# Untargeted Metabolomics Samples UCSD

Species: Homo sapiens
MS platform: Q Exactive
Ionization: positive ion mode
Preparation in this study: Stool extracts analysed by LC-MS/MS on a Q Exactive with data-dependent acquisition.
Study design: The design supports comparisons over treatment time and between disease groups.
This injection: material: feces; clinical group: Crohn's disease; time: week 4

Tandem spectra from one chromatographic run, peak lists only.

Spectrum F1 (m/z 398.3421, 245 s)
398.3419 (999), 98.0964 (7)

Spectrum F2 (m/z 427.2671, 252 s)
427.2673 (999), 91.8911 (135), 147.1168 (118), 90.9766 (109), 219.0594 (89), 95.0857 (89), 369.2159 (76), 109.1011 (75), 111.9720 (74), 413.9286 (71), 276.8413 (71), 81.0701 (69), 227.9129 (69), 187.9794 (68), 85.8949 (64), 105.9110 (60)

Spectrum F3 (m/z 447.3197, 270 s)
447.3197 (999), 91.8918 (107), 153.1002 (72), 95.0857 (53), 234.7758 (49), 101.8898 (49), 86.0126 (49), 97.0649 (46), 73.9751 (45), 123.0800 (44), 76.0059 (41), 94.0993 (40)

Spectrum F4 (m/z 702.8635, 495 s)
226.9516 (999), 158.9642 (543), 90.9767 (478), 362.9259 (107), 227.9548 (33), 430.9145 (31), 184.0738 (25), 294.9377 (24), 242.9257 (22)

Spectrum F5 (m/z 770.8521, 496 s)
226.9516 (999), 158.9643 (548), 90.9767 (525), 362.9270 (164), 736.1427 (77), 536.0259 (70), 608.6362 (70), 274.9398 (67), 228.8518 (65), 141.0689 (65), 527.8173 (61), 740.1845 (58), 124.9006 (58), 189.8779 (54), 128.1293 (54), 58.8978 (50), 78.9649 (50), 77.0619 (49)

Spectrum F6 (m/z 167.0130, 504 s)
146.0302 (999), 84.9599 (781), 118.0351 (484), 88.9527 (483), 128.0196 (412), 86.9559 (313), 86.9641 (205), 126.9723 (168), 85.9632 (165), 100.0245 (133), 147.0313 (128), 136.0458 (127), 164.0405 (117), 140.9516 (110), 127.9725 (96), 87.9560 (85), 85.9455 (79), 102.9705 (73)

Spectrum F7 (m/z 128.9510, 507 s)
87.0042 (999), 113.9639 (629), 77.9990 (372), 86.0065 (68), 111.9686 (46), 96.0094 (36), 112.9670 (32), 77.0014 (26)

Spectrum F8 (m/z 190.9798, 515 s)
128.0196 (999), 105.9631 (426), 123.9647 (231), 110.0089 (231), 121.9664 (221), 149.9530 (131), 148.9773 (102), 100.0244 (89), 107.9599 (79), 146.0300 (78), 166.9875 (65), 103.9558 (61), 144.9826 (55), 167.9635 (54), 82.0140 (54), 151.0355 (48), 146.0968 (48), 146.9807 (38)

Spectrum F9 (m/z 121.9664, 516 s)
79.0181 (999), 70.0129 (473), 56.9653 (245), 88.0233 (243), 121.9664 (154), 62.9295 (116), 61.0078 (43), 100.0244 (37), 103.9557 (36)

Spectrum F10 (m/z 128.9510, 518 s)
87.0042 (999), 113.9639 (559), 77.9990 (300), 86.0065 (72), 96.0094 (57), 84.0809 (55), 111.9686 (42), 88.9527 (33), 97.0077 (24)
